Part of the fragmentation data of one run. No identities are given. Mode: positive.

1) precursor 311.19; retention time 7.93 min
[214.93,38];
[224.91,40];
[242.92,37];
[247.07,30];
[250.94,30];
[255.14,30];
[262.06,28];
[264.03,31];
[276.91,58];
[280.07,35];
[283.04,34];
[286.11,28];
[286.18,28];
[287.13,28];
[288.90,32];
[292.40,34];
[293.18,100];
[294.92,45];
[298.05,33];
[299.90,31];
[309.13,63];
[311.19,85]

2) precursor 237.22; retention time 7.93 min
[95.09,32];
[135.12,34];
[164.54,41];
[177.16,33];
[178.42,36];
[185.05,32];
[194.13,42];
[195.09,34];
[198.16,40];
[202.95,36];
[203.16,30];
[205.16,38];
[215.43,42];
[217.39,37];
[219.22,33];
[226.26,34];
[231.09,71];
[232.93,30];
[232.97,33];
[234.99,38];
[235.13,39];
[237.22,100]

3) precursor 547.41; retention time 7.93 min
[155.70,15];
[203.18,19];
[274.62,17];
[286.15,16];
[290.89,16];
[293.18,78];
[309.90,17];
[311.19,100];
[311.36,16];
[312.19,50];
[315.19,16];
[319.03,17];
[330.20,39];
[372.81,18];
[377.38,17];
[405.00,16];
[410.17,19];
[413.33,20];
[420.16,19];
[475.22,16];
[545.36,36];
[547.41,40]

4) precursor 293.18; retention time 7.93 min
[106.98,45];
[137.13,38];
[161.07,50];
[162.94,44];
[179.59,62];
[188.15,62];
[209.13,37];
[212.92,52];
[215.06,42];
[227.10,39];
[237.22,37];
[242.91,44];
[245.10,50];
[253.05,40];
[254.91,47];
[262.05,42];
[262.08,45];
[265.91,64];
[269.92,58];
[291.18,50];
[293.14,47];
[293.18,100]

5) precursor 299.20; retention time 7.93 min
[109.01,30];
[112.87,29];
[158.93,37];
[163.15,37];
[194.90,33];
[201.95,42];
[202.10,29];
[214.92,33];
[219.87,34];
[232.93,55];
[234.97,30];
[252.92,30];
[257.25,33];
[258.92,36];
[261.08,29];
[263.40,32];
[267.55,45];
[269.06,40];
[271.41,37];
[280.91,39];
[299.20,100];
[299.56,45]

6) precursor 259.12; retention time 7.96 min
[118.95,46];
[142.95,54];
[166.92,48];
[185.05,58];
[194.93,46];
[196.07,49];
[198.92,65];
[200.95,53];
[205.96,50];
[214.93,52];
[216.93,50];
[217.95,90];
[236.15,49];
[236.94,79];
[239.42,61];
[241.11,65];
[245.11,49];
[252.05,51];
[252.95,100];
[254.94,54];
[258.95,92];
[259.12,48]

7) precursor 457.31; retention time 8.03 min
[179.14,38];
[233.07,50];
[258.38,53];
[277.54,53];
[315.83,40];
[327.12,50];
[350.86,43];
[360.34,53];
[370.86,67];
[373.91,50];
[381.85,44];
[390.86,53];
[404.35,61];
[411.29,48];
[414.49,40];
[416.25,40];
[423.07,49];
[426.84,100];
[436.33,72];
[454.87,43];
[457.11,48];
[457.32,99]

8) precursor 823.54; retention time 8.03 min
[107.97,38];
[563.52,22];
[575.76,27];
[602.22,27];
[610.68,20];
[624.75,23];
[649.18,33];
[689.61,17];
[691.72,21];
[706.69,30];
[714.71,20];
[746.67,21];
[749.64,40];
[761.72,29];
[769.15,29];
[777.53,18];
[780.28,21];
[786.68,31];
[787.24,19];
[792.96,21];
[821.76,19];
[823.56,100]

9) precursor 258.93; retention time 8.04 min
[100.91,43];
[158.93,44];
[173.04,41];
[174.90,35];
[198.92,42];
[199.91,49];
[208.15,50];
[208.75,35];
[209.57,56];
[212.94,35];
[216.93,51];
[219.93,55];
[223.94,47];
[234.95,100];
[236.45,57];
[238.42,49];
[238.46,39];
[244.09,32];
[249.94,35];
[252.96,61];
[253.96,52];
[257.24,40]

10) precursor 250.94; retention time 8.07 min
[113.07,41];
[179.31,53];
[183.21,40];
[185.92,59];
[196.94,48];
[198.93,56];
[204.07,57];
[207.95,64];
[208.43,100];
[213.00,54];
[213.95,48];
[217.93,41];
[219.93,99];
[221.93,47];
[223.92,55];
[228.95,57];
[230.93,67];
[232.94,63];
[235.94,68];
[239.93,41];
[240.93,47];
[250.94,43]

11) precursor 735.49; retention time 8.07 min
[183.15,37];
[285.11,17];
[480.78,16];
[504.82,13];
[585.72,23];
[590.79,17];
[595.74,17];
[599.72,13];
[606.75,15];
[620.80,16];
[625.49,20];
[630.17,12];
[639.74,12];
[658.81,16];
[660.41,25];
[668.77,23];
[675.69,23];
[688.89,26];
[689.71,14];
[693.84,15];
[735.48,100];
[735.54,14]

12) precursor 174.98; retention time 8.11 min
[97.96,42];
[106.99,39];
[118.97,34];
[126.01,42];
[130.53,42];
[132.01,41];
[133.98,51];
[134.55,54];
[136.98,35];
[138.95,33];
[138.97,71];
[141.49,50];
[143.48,49];
[147.09,42];
[154.07,52];
[154.96,44];
[156.96,78];
[158.95,38];
[159.00,38];
[160.10,39];
[174.97,100];
[175.12,43]

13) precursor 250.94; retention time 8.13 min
[105.04,39];
[105.19,61];
[134.95,46];
[177.91,48];
[182.41,43];
[190.08,54];
[190.42,37];
[191.94,53];
[200.94,50];
[206.44,38];
[212.92,38];
[214.92,100];
[216.95,41];
[217.95,44];
[226.14,50];
[226.95,66];
[230.93,45];
[238.44,47];
[243.92,43];
[248.94,79];
[249.19,38];
[251.16,39]

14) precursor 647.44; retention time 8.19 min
[107.97,39];
[161.74,29];
[169.12,39];
[172.02,19];
[195.06,31];
[306.85,22];
[395.25,24];
[422.81,38];
[486.84,30];
[502.82,21];
[510.28,25];
[549.85,21];
[551.79,22];
[554.79,41];
[566.74,27];
[575.33,36];
[580.85,40];
[583.78,36];
[592.74,24];
[631.03,41];
[632.44,24];
[647.43,100]

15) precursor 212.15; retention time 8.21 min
[131.82,65];
[140.92,24];
[145.08,52];
[145.10,18];
[147.13,34];
[149.95,60];
[152.95,48];
[156.08,26];
[157.92,53];
[157.95,27];
[162.46,60];
[170.96,32];
[172.11,58];
[175.96,100];
[177.87,15];
[183.92,38];
[184.96,51];
[194.91,59];
[196.11,54];
[204.89,24];
[208.11,34];
[209.97,60]

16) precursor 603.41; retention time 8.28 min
[299.19,23];
[332.85,32];
[337.79,12];
[370.86,23];
[401.83,24];
[486.82,31];
[525.45,25];
[526.78,19];
[527.77,25];
[536.79,19];
[543.27,22];
[557.40,14];
[559.15,18];
[561.17,28];
[563.79,24];
[570.27,36];
[579.10,19];
[588.82,23];
[601.39,15];
[603.41,100];
[603.45,25];
[603.53,17]

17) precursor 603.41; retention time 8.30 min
[171.94,21];
[206.13,22];
[298.86,37];
[406.89,29];
[464.80,20];
[471.98,25];
[490.84,19];
[504.50,33];
[509.77,23];
[523.82,26];
[528.13,18];
[532.41,19];
[532.81,17];
[541.43,22];
[544.15,24];
[555.83,21];
[565.95,25];
[567.79,28];
[568.25,22];
[600.38,19];
[603.41,100];
[603.52,22]

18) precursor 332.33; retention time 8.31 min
[155.51,36];
[184.95,50];
[236.40,43];
[243.25,34];
[252.86,46];
[260.90,36];
[271.02,41];
[273.86,39];
[275.91,49];
[277.90,40];
[284.48,51];
[289.89,46];
[290.89,51];
[298.07,54];
[298.35,45];
[298.40,40];
[298.91,38];
[299.91,59];
[309.91,53];
[314.39,44];
[332.32,100];
[332.36,35]

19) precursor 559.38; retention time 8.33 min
[299.26,39];
[365.28,29];
[379.80,39];
[380.86,42];
[388.90,51];
[418.83,38];
[450.32,51];
[454.70,45];
[457.13,48];
[457.38,32];
[460.84,36];
[486.80,30];
[492.28,65];
[495.90,36];
[496.79,40];
[503.28,39];
[512.77,27];
[517.01,26];
[522.22,40];
[527.96,33];
[557.43,31];
[559.39,100]

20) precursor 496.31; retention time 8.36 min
[180.21,38];
[287.21,57];
[301.83,43];
[351.86,77];
[356.84,43];
[360.84,52];
[384.82,40];
[387.90,67];
[402.86,43];
[409.87,64];
[411.19,38];
[411.95,41];
[415.25,42];
[419.68,37];
[430.83,44];
[439.81,45];
[440.82,48];
[462.50,58];
[476.29,40];
[494.22,41];
[496.22,54];
[496.30,100]

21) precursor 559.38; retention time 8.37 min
[176.94,24];
[220.93,24];
[251.01,19];
[253.92,19];
[256.88,22];
[312.87,26];
[341.23,18];
[400.87,30];
[408.81,19];
[413.84,21];
[435.19,25];
[440.23,20];
[463.27,22];
[464.81,25];
[497.12,30];
[507.26,25];
[512.22,19];
[527.34,21];
[533.14,24];
[545.99,20];
[559.07,20];
[559.38,100]

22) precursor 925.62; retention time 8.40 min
[192.35,11];
[271.05,10];
[327.99,18];
[473.97,15];
[573.07,10];
[645.93,15];
[646.62,15];
[670.72,15];
[766.69,12];
[789.98,11];
[790.99,12];
[791.00,11];
[809.55,11];
[811.71,17];
[812.64,18];
[843.14,13];
[849.63,12];
[866.11,13];
[922.02,100];
[923.03,20];
[923.99,14];
[925.60,10]

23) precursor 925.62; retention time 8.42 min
[365.19,21];
[555.60,20];
[604.87,23];
[634.75,20];
[677.99,24];
[678.99,15];
[772.70,14];
[798.71,19];
[804.61,17];
[830.35,18];
[850.69,18];
[862.64,30];
[891.35,17];
[910.53,15];
[922.01,100];
[923.01,48];
[923.09,16];
[923.24,14];
[923.97,19];
[924.02,30];
[925.50,15];
[925.61,24]

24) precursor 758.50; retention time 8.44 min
[165.13,39];
[191.14,38];
[251.24,32];
[261.22,32];
[289.22,44];
[296.18,41];
[307.22,45];
[308.23,40];
[309.23,32];
[311.26,33];
[325.23,32];
[454.28,36];
[580.77,43];
[598.76,33];
[612.67,33];
[617.47,40];
[648.25,37];
[684.73,34];
[690.73,33];
[740.49,100];
[741.50,50];
[758.50,42]

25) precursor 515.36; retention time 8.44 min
[173.58,22];
[183.95,19];
[199.15,27];
[233.93,18];
[235.18,31];
[266.90,22];
[343.76,20];
[376.85,30];
[380.81,24];
[386.13,25];
[420.02,23];
[427.84,20];
[436.25,27];
[442.85,22];
[443.83,28];
[448.86,27];
[450.93,30];
[452.81,19];
[466.30,23];
[468.86,26];
[513.32,19];
[515.35,100]

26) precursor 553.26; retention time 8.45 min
[147.01,47];
[203.08,35];
[243.14,45];
[348.22,39];
[368.86,50];
[416.84,45];
[418.88,51];
[419.19,35];
[450.81,35];
[457.52,47];
[464.81,35];
[489.32,41];
[494.84,38];
[500.14,48];
[507.81,51];
[511.22,50];
[511.77,41];
[524.51,57];
[542.67,50];
[546.83,32];
[550.64,31];
[553.26,100]

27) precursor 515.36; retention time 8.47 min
[181.09,17];
[276.90,12];
[340.81,15];
[352.87,17];
[360.96,17];
[368.51,12];
[387.26,13];
[394.79,14];
[400.35,20];
[420.33,15];
[433.20,12];
[439.78,17];
[452.82,12];
[454.78,16];
[457.78,20];
[458.33,14];
[465.52,17];
[469.17,12];
[470.35,13];
[474.78,20];
[500.81,13];
[515.35,100]

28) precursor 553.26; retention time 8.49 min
[107.97,32];
[235.69,26];
[337.04,30];
[347.59,24];
[378.96,25];
[390.72,33];
[398.74,32];
[418.80,24];
[418.88,28];
[428.83,31];
[431.24,25];
[439.76,32];
[442.86,25];
[453.31,38];
[462.08,25];
[470.47,36];
[487.82,26];
[491.90,26];
[492.93,32];
[526.71,27];
[528.34,27];
[553.26,100]

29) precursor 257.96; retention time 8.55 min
[140.92,24];
[181.84,22];
[196.94,22];
[198.92,39];
[202.26,29];
[208.14,34];
[209.44,36];
[214.92,44];
[216.93,42];
[218.08,24];
[220.94,24];
[227.12,29];
[232.54,26];
[233.11,21];
[234.94,25];
[235.95,28];
[236.94,32];
[242.95,28];
[250.96,22];
[252.95,100];
[256.27,21];
[256.30,22]

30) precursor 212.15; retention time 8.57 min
[104.88,47];
[145.96,35];
[148.94,40];
[157.94,47];
[159.62,37];
[164.73,34];
[164.93,42];
[166.47,39];
[166.95,100];
[168.45,39];
[171.10,38];
[175.96,59];
[183.12,35];
[184.96,44];
[191.95,35];
[194.13,34];
[194.91,72];
[195.91,35];
[195.95,38];
[198.12,37];
[203.93,43];
[204.91,45]

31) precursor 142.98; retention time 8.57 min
[98.96,46];
[99.03,12];
[103.96,100];
[110.97,43];
[121.97,70];
[121.99,14];
[122.01,29];
[131.96,61];
[134.05,19];
[135.73,36]

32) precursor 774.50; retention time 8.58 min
[210.15,35];
[266.17,22];
[495.37,100];
[496.37,22];
[496.43,35];
[520.40,49];
[522.41,19];
[538.40,22];
[538.75,20];
[552.22,31];
[618.38,69];
[648.74,24];
[652.80,21];
[659.88,20];
[683.76,25];
[700.19,25];
[712.42,20];
[734.67,19];
[740.69,28];
[743.56,23];
[772.49,24];
[772.56,24]

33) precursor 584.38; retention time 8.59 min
[176.33,55];
[362.75,74];
[383.84,42];
[414.86,34];
[470.82,39];
[481.81,37];
[494.85,34];
[496.79,39];
[517.36,55];
[519.50,62];
[520.82,37];
[522.78,40];
[523.81,59];
[529.85,36];
[530.91,43];
[540.28,60];
[543.82,41];
[564.80,37];
[568.82,41];
[580.24,51];
[581.87,47];
[584.38,100]

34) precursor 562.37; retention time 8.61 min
[227.13,29];
[330.88,31];
[356.92,27];
[362.32,29];
[378.62,28];
[418.79,37];
[452.31,29];
[477.24,29];
[477.32,33];
[479.80,37];
[480.79,30];
[486.33,29];
[490.78,31];
[519.16,27];
[525.44,29];
[533.14,32];
[545.10,30];
[559.38,100];
[560.34,27];
[560.39,51];
[560.45,29];
[562.36,93]

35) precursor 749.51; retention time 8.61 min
[431.17,16];
[485.79,27];
[523.79,17];
[538.74,22];
[540.81,18];
[547.72,12];
[554.68,19];
[607.81,27];
[656.74,18];
[662.02,17];
[665.74,14];
[680.74,14];
[688.77,19];
[693.39,19];
[693.68,22];
[703.51,13];
[710.68,30];
[710.72,19];
[728.50,13];
[730.50,12];
[749.50,100];
[749.63,15]

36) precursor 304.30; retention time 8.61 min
[114.26,48];
[158.35,39];
[179.00,42];
[212.23,39];
[227.88,35];
[243.90,44];
[245.89,27];
[249.62,66];
[251.13,49];
[261.61,54];
[263.91,39];
[264.90,36];
[267.08,50];
[270.39,53];
[270.42,42];
[283.16,28];
[284.62,55];
[286.10,44];
[286.42,43];
[302.08,45];
[302.31,28];
[304.30,100]

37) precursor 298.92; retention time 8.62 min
[96.09,38];
[146.47,33];
[157.17,32];
[158.93,49];
[167.92,37];
[186.92,35];
[192.92,30];
[202.89,38];
[214.92,100];
[216.91,38];
[224.90,52];
[230.93,36];
[239.40,42];
[250.94,46];
[257.03,38];
[258.91,30];
[263.89,50];
[268.14,34];
[276.93,38];
[278.89,35];
[284.13,42];
[289.86,42]

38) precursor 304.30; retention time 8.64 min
[200.88,15];
[205.12,15];
[229.89,22];
[233.91,20];
[250.95,18];
[251.13,26];
[260.92,16];
[261.91,13];
[262.93,15];
[263.90,13];
[269.92,38];
[272.44,17];
[274.92,22];
[275.05,17];
[281.42,19];
[282.90,16];
[284.92,17];
[286.43,18];
[286.93,17];
[301.93,15];
[304.30,100];
[304.35,15]

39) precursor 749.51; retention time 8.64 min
[309.55,19];
[421.89,19];
[466.85,17];
[508.78,15];
[549.47,23];
[568.31,23];
[581.66,27];
[619.70,27];
[622.71,26];
[647.19,28];
[659.23,19];
[660.52,11];
[669.70,23];
[671.69,19];
[674.91,30];
[678.70,21];
[680.56,17];
[691.69,26];
[729.48,17];
[734.09,20];
[744.33,32];
[749.50,100]

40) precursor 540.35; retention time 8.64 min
[195.03,52];
[323.83,45];
[390.85,32];
[404.49,32];
[409.68,33];
[413.87,30];
[429.87,39];
[453.83,33];
[478.19,30];
[490.16,40];
[496.81,62];
[498.19,42];
[498.29,29];
[498.60,38];
[498.99,30];
[507.49,36];
[518.12,32];
[519.22,39];
[522.23,39];
[538.35,44];
[540.36,100];
[540.68,36]

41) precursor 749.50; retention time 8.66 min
[322.87,29];
[325.17,33];
[419.28,24];
[524.80,29];
[526.89,22];
[529.74,9];
[586.72,26];
[592.76,33];
[600.39,44];
[604.72,34];
[609.77,32];
[615.72,25];
[623.69,14];
[625.72,24];
[636.77,40];
[640.78,29];
[663.71,25];
[705.03,17];
[705.39,29];
[731.74,19];
[732.70,15];
[749.51,100]

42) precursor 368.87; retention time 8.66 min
[230.12,39];
[235.07,59];
[252.85,51];
[260.91,35];
[269.27,30];
[275.20,30];
[278.90,49];
[292.06,35];
[303.14,50];
[304.90,30];
[320.91,45];
[325.11,37];
[326.88,42];
[329.38,42];
[333.91,32];
[334.22,32];
[340.41,37];
[346.17,40];
[346.27,37];
[348.17,37];
[366.87,35];
[369.25,100]

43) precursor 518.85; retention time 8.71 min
[227.95,45];
[308.12,40];
[348.78,40];
[357.21,63];
[379.35,57];
[392.87,57];
[410.82,46];
[451.84,53];
[453.79,46];
[454.80,57];
[456.83,55];
[459.32,41];
[465.79,49];
[470.32,45];
[476.22,52];
[476.86,39];
[482.82,43];
[486.77,52];
[488.97,48];
[505.76,57];
[516.43,49];
[518.84,100]

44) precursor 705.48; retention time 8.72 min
[330.24,11];
[369.70,19];
[479.81,17];
[494.82,28];
[506.76,17];
[529.81,13];
[530.79,11];
[554.77,12];
[556.43,23];
[620.97,17];
[626.73,11];
[627.75,11];
[631.15,15];
[635.89,17];
[644.21,18];
[644.79,11];
[664.85,20];
[690.76,17];
[702.13,14];
[703.47,15];
[705.47,100];
[705.57,11]

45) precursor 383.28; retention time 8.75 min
[97.19,45];
[121.10,31];
[186.92,45];
[215.16,33];
[237.11,42];
[254.18,39];
[277.56,49];
[282.91,55];
[291.86,40];
[313.20,64];
[316.86,38];
[317.00,34];
[321.38,37];
[328.88,54];
[331.20,35];
[331.89,36];
[349.05,38];
[354.19,58];
[362.85,32];
[381.31,35];
[383.27,100];
[383.32,55]

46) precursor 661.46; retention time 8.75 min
[185.63,20];
[278.89,9];
[382.05,19];
[461.81,14];
[499.76,27];
[538.29,14];
[552.75,12];
[570.37,2];
[583.74,17];
[592.15,12];
[596.70,11];
[598.80,15];
[601.65,21];
[605.72,15];
[616.82,3];
[617.37,8];
[641.31,18];
[661.45,100]

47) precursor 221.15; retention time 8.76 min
[116.97,47];
[136.94,43];
[146.18,10];
[181.93,39];
[194.14,46];
[197.98,43];
[198.96,100];
[199.46,39];
[200.64,66];
[200.95,43];
[205.94,60];
[212.14,67];
[214.93,36];
[219.15,60];
[220.94,31];
[221.09,49];
[221.12,31];
[221.14,46]

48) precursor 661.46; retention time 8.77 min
[184.09,22];
[206.09,19];
[246.16,21];
[453.20,19];
[454.30,19];
[457.27,16];
[467.84,18];
[518.77,26];
[557.88,22];
[567.74,21];
[573.31,20];
[581.45,23];
[582.74,19];
[597.46,16];
[601.55,22];
[616.76,20];
[618.87,16];
[621.38,21];
[627.89,16];
[659.30,24];
[661.45,100];
[661.49,21]

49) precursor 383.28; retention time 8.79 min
[204.14,53];
[207.61,36];
[285.18,41];
[290.92,34];
[293.93,32];
[294.31,40];
[295.19,83];
[296.20,50];
[299.90,34];
[313.21,100];
[314.21,89];
[325.20,34];
[331.21,37];
[331.71,30];
[332.22,44];
[338.89,36];
[341.18,38];
[353.98,34];
[359.05,32];
[380.87,31];
[383.28,59];
[383.42,29]

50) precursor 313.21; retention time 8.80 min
[176.94,45];
[211.96,47];
[213.92,47];
[215.10,38];
[240.90,84];
[243.18,59];
[250.87,45];
[256.92,72];
[260.12,47];
[260.91,50];
[263.06,56];
[269.92,44];
[276.90,53];
[277.70,73];
[281.08,43];
[290.90,53];
[295.20,41];
[296.20,56];
[300.41,60];
[313.17,56];
[313.20,100];
[313.57,48]

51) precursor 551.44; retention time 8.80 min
[162.94,27];
[186.92,24];
[221.15,33];
[234.89,38];
[273.08,34];
[278.88,26];
[288.91,28];
[305.93,31];
[331.21,100];
[332.22,24];
[345.41,24];
[349.25,24];
[371.19,25];
[413.33,35];
[414.34,41];
[424.02,25];
[428.84,31];
[506.85,36];
[532.85,23];
[549.46,27];
[551.37,34];
[551.44,59]

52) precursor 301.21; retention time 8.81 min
[101.69,27];
[171.10,24];
[200.96,30];
[210.37,17];
[212.92,24];
[218.91,20];
[230.93,17];
[234.91,30];
[237.22,20];
[239.24,32];
[240.25,32];
[240.85,26];
[254.87,30];
[258.12,24];
[258.17,24];
[258.25,32];
[258.91,29];
[275.26,22];
[276.27,23];
[299.19,26];
[299.25,23];
[301.21,100]

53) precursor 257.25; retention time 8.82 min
[103.08,28];
[115.11,15];
[125.10,18];
[131.11,19];
[133.10,16];
[135.12,16];
[170.97,18];
[173.15,16];
[178.12,16];
[181.17,19];
[185.08,19];
[214.11,19];
[214.62,19];
[216.21,17];
[216.94,19];
[218.91,15];
[219.19,15];
[219.21,17];
[223.11,26];
[230.94,20];
[257.25,100];
[257.31,15]

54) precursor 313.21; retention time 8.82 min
[175.94,30];
[196.19,31];
[222.94,30];
[223.11,34];
[225.12,26];
[232.85,30];
[248.94,46];
[258.93,53];
[260.94,52];
[263.07,48];
[270.16,40];
[272.07,33];
[272.43,48];
[272.92,36];
[283.08,29];
[295.20,79];
[297.91,36];
[298.58,38];
[311.16,28];
[311.24,31];
[313.20,100];
[313.24,37]

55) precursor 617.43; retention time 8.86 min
[133.09,31];
[271.15,37];
[333.26,28];
[354.89,25];
[355.09,25];
[362.85,37];
[428.86,36];
[436.85,28];
[462.14,33];
[517.62,41];
[545.06,27];
[547.11,36];
[549.76,29];
[551.77,30];
[553.08,27];
[553.76,32];
[580.74,32];
[589.07,37];
[598.78,29];
[601.06,28];
[615.48,41];
[617.42,100]

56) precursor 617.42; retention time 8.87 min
[232.63,38];
[384.91,36];
[422.77,33];
[430.78,35];
[446.15,29];
[458.93,31];
[479.25,27];
[503.93,42];
[523.83,36];
[526.75,33];
[527.84,26];
[528.86,26];
[531.32,31];
[539.12,28];
[556.79,33];
[571.41,25];
[572.42,29];
[613.49,32];
[615.38,34];
[615.86,27];
[617.42,100];
[617.65,34]

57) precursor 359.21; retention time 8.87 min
[220.94,44];
[226.95,43];
[240.92,38];
[248.90,37];
[280.22,51];
[282.28,37];
[305.38,45];
[308.91,51];
[309.91,46];
[311.97,51];
[312.03,47];
[312.90,55];
[313.30,33];
[315.26,35];
[316.24,55];
[318.18,48];
[318.90,47];
[337.85,40];
[338.21,43];
[341.22,37];
[357.15,100];
[357.27,48]

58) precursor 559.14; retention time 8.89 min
[206.09,19];
[222.91,20];
[232.13,30];
[243.04,19];
[276.18,23];
[352.03,28];
[376.90,25];
[397.82,30];
[422.17,26];
[435.08,22];
[446.85,19];
[460.91,24];
[465.85,28];
[498.80,21];
[516.76,19];
[516.98,29];
[526.45,23];
[537.79,25];
[553.24,19];
[559.13,100];
[559.39,41];
[559.42,22]

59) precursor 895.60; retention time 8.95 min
[260.79,18];
[262.35,21];
[395.53,5];
[513.21,20];
[612.72,14];
[621.78,31];
[638.13,34];
[695.75,25];
[720.68,19];
[741.63,28];
[742.22,38];
[758.79,18];
[769.39,24];
[782.65,29];
[804.63,46];
[804.71,48];
[806.68,16];
[830.65,19];
[844.66,32];
[895.60,100]

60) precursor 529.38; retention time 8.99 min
[266.27,29];
[267.25,40];
[345.82,29];
[373.82,27];
[386.34,39];
[392.13,27];
[399.00,25];
[430.25,34];
[434.59,42];
[439.70,39];
[442.57,31];
[443.79,28];
[447.99,31];
[450.84,26];
[455.81,39];
[463.19,37];
[481.77,25];
[482.57,38];
[485.31,43];
[514.12,28];
[529.37,100];
[529.45,28]

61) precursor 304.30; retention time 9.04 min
[158.98,34];
[165.07,26];
[183.98,4];
[196.94,20];
[197.90,34];
[212.24,23];
[234.97,30];
[245.89,26];
[246.29,29];
[251.91,36];
[252.63,22];
[253.39,7];
[253.45,26];
[253.67,13];
[263.68,27];
[273.38,22];
[273.41,16];
[283.06,5];
[283.19,8];
[291.39,26];
[292.89,5];
[304.30,100]

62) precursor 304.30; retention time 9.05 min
[158.96,23];
[162.92,23];
[175.48,33];
[176.08,25];
[185.13,37];
[193.07,29];
[206.09,30];
[212.23,39];
[218.95,24];
[227.88,20];
[228.09,31];
[248.67,26];
[250.09,21];
[257.95,23];
[258.91,27];
[259.57,28];
[261.41,38];
[261.91,27];
[263.87,30];
[278.92,25];
[280.94,27];
[304.30,100]

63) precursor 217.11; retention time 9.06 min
[100.19,28];
[105.03,45];
[162.92,35];
[176.32,9];
[176.45,28];
[185.13,32];
[192.02,35];
[194.45,32];
[196.59,34];
[200.93,26];
[202.92,11];
[203.13,39];
[205.22,8];
[217.11,100];
[217.20,39]

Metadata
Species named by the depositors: Montastraea annularis
Instrument: maXis
Study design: Microbial isolates associated with the coral Montastraea annularis were profiled by mass spectrometry for molecular networking. The runs include isolate extracts, a media blank and a solvent blank.
Method: maXis
Study: M annularis microbial community isolates
